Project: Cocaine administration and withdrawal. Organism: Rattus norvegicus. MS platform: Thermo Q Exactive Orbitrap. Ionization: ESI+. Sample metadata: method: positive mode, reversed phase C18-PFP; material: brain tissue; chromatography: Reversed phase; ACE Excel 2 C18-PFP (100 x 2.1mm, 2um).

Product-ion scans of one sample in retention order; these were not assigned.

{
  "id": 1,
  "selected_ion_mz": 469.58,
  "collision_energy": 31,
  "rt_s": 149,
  "mzs": [161.18,189.12,402.33,407.00,442.89,446.29,448.88,457.55],
  "intensities": [4.6,10.8,5.9,4.2,5.5,5.3,100.0,29.0]
}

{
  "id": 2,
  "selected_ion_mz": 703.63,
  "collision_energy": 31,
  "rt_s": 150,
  "mzs": [315.21,317.36,426.13,428.36,446.26,543.17,551.99,553.03,557.27,572.31,575.34,609.68,610.64,620.05,628.80,629.57,638.08,639.15,646.85,647.72,672.31,673.14,676.91,681.46,685.67,686.50,688.43,694.56],
  "intensities": [8.3,17.5,7.6,11.0,21.1,24.4,80.2,10.1,12.1,10.0,18.9,34.1,7.4,12.7,17.6,23.1,68.3,7.0,33.0,22.9,8.7,9.9,14.6,20.6,41.7,9.6,14.9,100.0]
}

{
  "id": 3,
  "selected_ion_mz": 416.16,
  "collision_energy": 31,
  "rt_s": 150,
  "mzs": [343.09,398.44,399.05],
  "intensities": [5.0,8.6,100.0]
}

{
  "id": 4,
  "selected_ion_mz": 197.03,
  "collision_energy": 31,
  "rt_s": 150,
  "mzs": [151.11,164.00,169.19,178.26,179.04],
  "intensities": [7.7,7.0,5.9,11.0,100.0]
}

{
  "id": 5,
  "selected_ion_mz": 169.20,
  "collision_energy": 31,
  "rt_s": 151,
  "mzs": [151.18],
  "intensities": [100.0]
}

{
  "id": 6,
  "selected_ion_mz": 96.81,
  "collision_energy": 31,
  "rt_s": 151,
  "mzs": [55.13,68.56,69.20,79.14,82.04,97.16],
  "intensities": [57.7,27.1,96.0,100.0,5.2,4.6]
}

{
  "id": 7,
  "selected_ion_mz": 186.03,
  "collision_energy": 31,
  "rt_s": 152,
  "mzs": [110.12,111.08,167.05,168.08,169.11],
  "intensities": [100.0,17.2,30.1,8.8,12.8]
}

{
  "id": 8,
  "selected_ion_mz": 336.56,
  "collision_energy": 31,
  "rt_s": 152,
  "mzs": [212.00,266.18,277.55,278.24,290.08,292.13,293.16,294.32,295.12,303.24,304.28,308.17,309.07,317.26,318.29,319.13,320.22],
  "intensities": [4.1,4.2,4.6,17.0,6.8,4.7,9.3,10.9,100.0,9.4,6.4,6.8,13.7,5.8,10.5,13.0,6.5]
}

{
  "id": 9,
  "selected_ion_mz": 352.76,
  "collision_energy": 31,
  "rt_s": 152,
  "mzs": [123.23,162.15,202.03,203.98,213.24,214.05,215.09,216.11,217.05,231.97,233.11,294.13,311.18,317.28,325.10,333.15,334.27,335.12],
  "intensities": [6.9,13.8,8.6,4.2,4.2,34.5,19.3,23.5,8.2,5.9,4.6,43.1,100.0,4.4,5.1,6.9,13.2,16.9]
}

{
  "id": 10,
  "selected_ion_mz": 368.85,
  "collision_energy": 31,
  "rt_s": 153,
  "mzs": [184.05,185.18,230.99,281.13,283.31,295.13,297.07,298.40,308.40,309.09,323.22,324.34,325.61,326.28,337.07,338.16,339.16,340.12,341.10,342.27,344.58,350.14,351.24,352.36,356.07,359.31,360.27,361.28],
  "intensities": [7.9,100.0,5.8,32.9,4.9,15.5,9.9,4.8,4.6,4.8,9.1,25.5,5.0,8.5,13.0,30.2,48.3,6.2,21.7,4.9,7.6,14.9,16.9,8.6,4.5,8.8,28.2,37.4]
}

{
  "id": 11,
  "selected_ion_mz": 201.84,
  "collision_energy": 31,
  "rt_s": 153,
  "mzs": [102.14,111.11,126.96,128.99,142.21,143.15,155.20,156.08,157.09,158.22,159.09,160.18,173.07,183.02,184.09,185.11],
  "intensities": [5.1,7.9,4.6,21.8,14.9,14.3,4.2,14.7,8.6,4.2,100.0,20.2,4.8,24.1,51.6,16.4]
}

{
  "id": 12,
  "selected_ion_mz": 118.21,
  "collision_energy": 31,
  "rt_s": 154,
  "mzs": [72.11],
  "intensities": [100.0]
}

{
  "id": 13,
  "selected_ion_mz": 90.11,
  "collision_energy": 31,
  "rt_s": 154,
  "mzs": [61.44,62.11,72.09,73.14],
  "intensities": [32.6,39.5,100.0,4.5]
}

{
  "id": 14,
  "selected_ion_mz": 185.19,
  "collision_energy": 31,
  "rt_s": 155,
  "mzs": [109.39,110.09,167.15],
  "intensities": [10.3,100.0,31.4]
}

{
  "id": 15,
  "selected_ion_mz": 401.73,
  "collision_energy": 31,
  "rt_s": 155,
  "mzs": [152.09,194.19,221.32,251.12,275.27,283.25,317.80,325.94,328.07,329.59,339.07,354.82,356.14,357.08,358.24,359.17,360.03,369.59,372.97,379.16,381.17,383.13,384.12,385.14,386.69,390.43,392.26,394.02],
  "intensities": [11.7,13.2,12.5,34.3,16.7,10.4,9.6,13.9,20.9,11.4,12.4,17.1,18.4,45.5,29.4,23.7,36.5,12.5,43.6,10.7,61.0,26.1,97.9,100.0,13.3,24.8,10.9,13.0]
}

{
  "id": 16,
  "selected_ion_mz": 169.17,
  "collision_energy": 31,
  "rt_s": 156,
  "mzs": [150.13,151.13],
  "intensities": [16.8,100.0]
}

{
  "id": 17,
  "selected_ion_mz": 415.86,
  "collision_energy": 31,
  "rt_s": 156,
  "mzs": [328.99,338.07,354.99,356.11,397.08,398.09,399.04,405.91],
  "intensities": [7.6,4.3,12.2,100.0,32.1,27.5,22.1,4.2]
}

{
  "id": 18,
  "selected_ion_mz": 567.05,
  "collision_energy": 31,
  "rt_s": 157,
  "mzs": [177.16,205.03,333.08,511.56,515.89,557.95],
  "intensities": [6.8,7.0,6.6,100.0,18.9,7.2]
}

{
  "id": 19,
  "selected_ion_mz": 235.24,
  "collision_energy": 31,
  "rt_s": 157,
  "mzs": [86.14,87.19],
  "intensities": [100.0,4.3]
}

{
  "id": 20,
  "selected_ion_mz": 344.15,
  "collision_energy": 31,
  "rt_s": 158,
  "mzs": [327.17],
  "intensities": [100.0]
}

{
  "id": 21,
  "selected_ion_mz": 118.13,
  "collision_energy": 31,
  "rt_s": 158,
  "mzs": [72.12],
  "intensities": [100.0]
}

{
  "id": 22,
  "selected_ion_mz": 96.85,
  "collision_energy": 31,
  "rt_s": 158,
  "mzs": [55.08,67.15,68.17,69.09,79.07,97.16],
  "intensities": [45.8,4.8,4.2,73.0,100.0,14.0]
}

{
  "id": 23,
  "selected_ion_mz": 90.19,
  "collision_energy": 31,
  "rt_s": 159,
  "mzs": [60.59,61.86,72.11],
  "intensities": [13.7,100.0,99.7]
}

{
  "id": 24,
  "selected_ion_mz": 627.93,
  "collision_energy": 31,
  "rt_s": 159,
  "mzs": [201.13,229.07,260.19,384.17,385.13,430.04,431.01,447.21,470.07,514.46,540.09,541.09,552.42,556.45,557.19,558.16,559.21,569.32,578.74,582.24,599.19,602.81,604.71,612.31,614.08,614.91,618.58,619.20],
  "intensities": [41.0,18.6,14.0,22.0,16.6,41.8,12.3,11.8,12.9,16.2,8.9,13.4,10.3,55.6,19.9,36.9,12.4,25.0,40.9,68.3,18.8,19.3,11.3,13.4,24.8,36.7,100.0,80.5]
}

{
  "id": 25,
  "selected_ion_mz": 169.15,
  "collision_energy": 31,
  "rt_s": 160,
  "mzs": [150.19,151.14,152.11],
  "intensities": [29.8,100.0,5.3]
}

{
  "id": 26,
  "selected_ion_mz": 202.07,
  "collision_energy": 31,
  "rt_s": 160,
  "mzs": [154.07,155.09,156.05,157.16,185.01],
  "intensities": [4.8,27.5,100.0,6.8,9.9]
}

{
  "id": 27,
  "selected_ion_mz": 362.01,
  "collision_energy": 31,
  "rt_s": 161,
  "mzs": [344.10],
  "intensities": [100.0]
}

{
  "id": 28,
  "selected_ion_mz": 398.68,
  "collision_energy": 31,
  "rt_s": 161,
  "mzs": [153.16,156.19,182.45,244.08,245.19,269.88,282.12,285.07,292.04,294.24,298.37,301.26,314.29,325.17,337.92,339.74,341.27,352.06,354.25,365.99,370.23,371.50,376.72,379.30,380.21,381.36,382.26,396.81],
  "intensities": [17.2,25.5,15.0,18.7,12.7,9.8,17.2,23.9,14.8,11.7,19.8,9.8,10.7,15.5,16.8,24.6,14.2,100.0,27.1,21.9,9.8,19.9,17.0,19.3,46.1,49.2,18.7,18.4]
}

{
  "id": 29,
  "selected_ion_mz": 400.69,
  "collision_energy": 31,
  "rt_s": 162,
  "mzs": [154.04,156.12,200.06,201.07,202.06],
  "intensities": [9.4,9.7,100.0,24.1,81.2]
}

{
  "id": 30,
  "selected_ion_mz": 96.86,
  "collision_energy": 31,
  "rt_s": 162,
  "mzs": [55.08,69.10,79.02,97.20],
  "intensities": [11.7,97.6,100.0,27.0]
}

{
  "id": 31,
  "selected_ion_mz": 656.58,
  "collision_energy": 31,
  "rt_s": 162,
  "mzs": [244.97,563.20,569.36,591.09,595.42,623.35,627.80,643.23,644.15,644.83,647.48],
  "intensities": [4.2,4.4,4.7,5.2,19.7,6.2,4.6,8.5,6.9,100.0,7.7]
}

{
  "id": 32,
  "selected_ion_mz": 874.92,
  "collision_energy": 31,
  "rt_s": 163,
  "mzs": [416.19,551.52,563.12,663.87,664.71,673.22,674.26,720.62,755.40,787.83,789.14,793.58,817.09,817.99,823.29,824.54,825.87,828.99,829.81,830.63,831.55,836.09,836.73,853.01,853.82,857.30,862.87,863.72],
  "intensities": [10.9,9.5,8.5,23.8,24.2,7.6,10.1,10.8,12.2,7.8,15.6,52.6,17.8,7.8,100.0,15.9,10.3,10.3,9.1,24.7,9.1,8.7,37.3,10.6,13.6,15.7,44.7,23.2]
}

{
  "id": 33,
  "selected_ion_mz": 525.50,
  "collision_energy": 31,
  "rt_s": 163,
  "mzs": [217.19,245.10,319.20,341.23,416.22,427.64,476.55,483.91,500.31,502.43,511.07,511.70,514.80,515.75],
  "intensities": [13.7,21.5,5.3,4.9,5.3,5.5,15.8,100.0,5.5,4.9,20.6,78.3,28.5,12.5]
}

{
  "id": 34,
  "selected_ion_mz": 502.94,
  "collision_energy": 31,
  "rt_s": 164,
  "mzs": [177.17,205.13,333.12,334.23,446.77,447.41,451.90,483.89,494.02],
  "intensities": [31.1,25.5,17.3,4.4,4.2,100.0,92.0,6.8,8.6]
}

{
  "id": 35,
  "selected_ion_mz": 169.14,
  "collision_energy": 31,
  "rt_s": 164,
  "mzs": [150.16,151.14,152.10],
  "intensities": [33.2,100.0,10.4]
}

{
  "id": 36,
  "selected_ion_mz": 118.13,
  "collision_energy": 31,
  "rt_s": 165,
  "mzs": [72.07],
  "intensities": [100.0]
}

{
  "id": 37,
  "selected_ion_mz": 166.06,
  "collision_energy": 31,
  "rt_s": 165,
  "mzs": [120.10,123.06,132.91,133.99,134.95,137.08,138.17,147.02,148.91],
  "intensities": [100.0,10.6,28.6,6.3,6.1,9.1,30.6,5.7,70.1]
}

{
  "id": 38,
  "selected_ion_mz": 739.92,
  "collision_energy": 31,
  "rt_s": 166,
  "mzs": [235.14,263.03,449.22,569.30,578.25,644.76,647.63,656.95,664.09,665.04,669.37,670.00,674.26,675.30,681.53,682.31,687.29,688.07,692.15,693.12,698.98,701.21,702.33,705.67,721.02,726.52],
  "intensities": [21.0,19.6,6.1,9.9,8.0,100.0,4.4,8.1,20.5,8.3,5.5,23.9,81.0,9.0,40.9,14.3,14.6,4.9,7.1,4.9,22.9,6.5,4.0,4.3,8.9,6.6]
}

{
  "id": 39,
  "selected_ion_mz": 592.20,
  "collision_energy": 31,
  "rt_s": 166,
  "mzs": [235.20,263.06,264.06,334.17,426.05,426.85,435.44,440.35,448.64,449.34,479.39,483.93,503.94,511.45,512.80,513.53,515.92,531.27,543.74,552.59,559.18,566.87,569.50,578.26,579.28,581.53],
  "intensities": [21.0,22.9,5.0,4.5,9.1,6.6,4.6,7.7,9.4,8.5,5.1,100.0,11.7,34.7,10.8,4.3,14.3,4.8,4.7,6.9,7.0,14.1,7.5,5.9,4.1,5.0]
}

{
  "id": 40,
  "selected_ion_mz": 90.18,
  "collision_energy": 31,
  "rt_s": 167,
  "mzs": [61.10,61.97,72.05],
  "intensities": [19.3,62.7,100.0]
}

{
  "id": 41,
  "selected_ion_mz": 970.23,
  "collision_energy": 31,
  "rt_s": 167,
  "mzs": [876.66,891.39,897.18,916.94,919.11,920.38,921.22,922.25,923.18,924.55,925.82,926.73,929.66,930.44,934.01,935.06,936.84,938.23,940.43,943.79,944.53,945.80,947.30,954.46,955.52,957.01,957.76,959.47],
  "intensities": [9.3,12.9,12.2,18.0,9.0,9.2,14.1,8.9,17.0,9.7,54.2,9.0,61.3,24.9,9.5,9.1,22.4,21.7,68.3,100.0,47.9,11.3,40.7,13.2,9.4,16.6,26.5,27.4]
}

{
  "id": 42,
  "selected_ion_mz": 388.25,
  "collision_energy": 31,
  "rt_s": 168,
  "mzs": [371.19],
  "intensities": [100.0]
}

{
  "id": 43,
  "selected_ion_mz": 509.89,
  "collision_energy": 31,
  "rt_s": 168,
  "mzs": [177.08,205.04,333.16,449.27,454.49,458.82,493.04,495.60,500.98],
  "intensities": [30.5,32.1,17.4,8.3,90.2,100.0,4.7,5.2,11.2]
}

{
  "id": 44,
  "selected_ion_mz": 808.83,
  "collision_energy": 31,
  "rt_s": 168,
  "mzs": [630.83,677.06,708.52,724.61,757.00,765.41,769.03,772.17,775.31,776.39,777.75,779.46,780.49,781.58,782.35,783.70,784.35,785.41,786.81,788.10,789.29,789.91,794.47,795.33,796.31,797.99,798.69,799.91],
  "intensities": [7.8,14.7,12.1,14.4,8.0,9.3,8.1,7.8,13.0,32.5,15.9,9.9,12.4,16.8,18.2,49.6,19.7,14.0,100.0,11.3,17.3,13.8,23.6,24.1,10.7,22.5,12.1,15.3]
}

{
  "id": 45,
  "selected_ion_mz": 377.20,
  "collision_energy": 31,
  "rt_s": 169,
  "mzs": [243.10,244.12,359.19],
  "intensities": [100.0,12.1,14.5]
}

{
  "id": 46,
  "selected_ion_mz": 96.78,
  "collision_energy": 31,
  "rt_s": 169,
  "mzs": [55.14,67.19,69.15,79.10],
  "intensities": [60.4,13.5,100.0,86.1]
}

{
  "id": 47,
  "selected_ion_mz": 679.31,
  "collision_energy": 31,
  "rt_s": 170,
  "mzs": [333.22,550.02,568.67,599.22,599.90,605.70,611.37,633.78,666.17,667.78],
  "intensities": [6.0,10.4,25.0,7.8,8.6,100.0,11.8,10.6,5.1,19.7]
}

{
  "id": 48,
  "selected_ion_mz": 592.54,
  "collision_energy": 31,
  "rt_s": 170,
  "mzs": [217.18,244.99,416.16,483.86,526.95,527.82,531.34,545.04,546.30,553.08,559.35,563.23,572.86,578.86,579.61,583.54],
  "intensities": [8.3,16.4,5.5,8.7,10.0,5.0,22.7,4.6,4.3,5.8,100.0,10.6,4.5,14.0,13.8,29.4]
}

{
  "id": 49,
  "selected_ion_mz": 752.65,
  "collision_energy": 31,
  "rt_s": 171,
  "mzs": [431.02,629.56,644.67,649.32,670.40,679.07,695.48,699.34,701.01,704.39,707.24,709.49,712.44,716.05,717.45,719.20,720.69,729.99,730.66,733.03,733.74,736.32,737.00,739.46,740.25,740.86,742.06,744.21],
  "intensities": [15.0,25.9,16.9,11.2,37.4,23.6,19.1,17.9,12.7,30.2,12.6,12.9,32.4,21.3,14.1,14.4,25.7,20.1,29.6,23.2,24.1,39.8,34.8,100.0,15.9,11.0,27.8,31.8]
}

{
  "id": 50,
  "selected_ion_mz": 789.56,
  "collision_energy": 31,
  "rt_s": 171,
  "mzs": [416.25,518.28,527.30,535.31,536.13,546.09,563.16,592.39,656.35,661.02,673.25,674.22,691.23,696.46,701.99,702.72,708.17,724.98,725.67,737.81,743.59,745.00,745.78,750.80,751.54,771.65,777.40,778.07],
  "intensities": [17.9,13.6,15.6,15.0,20.7,16.9,28.5,16.2,13.0,16.1,17.3,28.0,25.0,13.8,42.0,12.8,100.0,17.1,21.8,16.3,30.2,38.4,16.9,19.8,20.4,18.4,81.8,90.2]
}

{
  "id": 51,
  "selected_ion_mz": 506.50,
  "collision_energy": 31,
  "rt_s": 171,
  "mzs": [177.17,205.01,333.12,334.14,450.97,455.26,495.31,497.55],
  "intensities": [25.9,26.7,15.0,4.0,100.0,78.5,5.6,8.4]
}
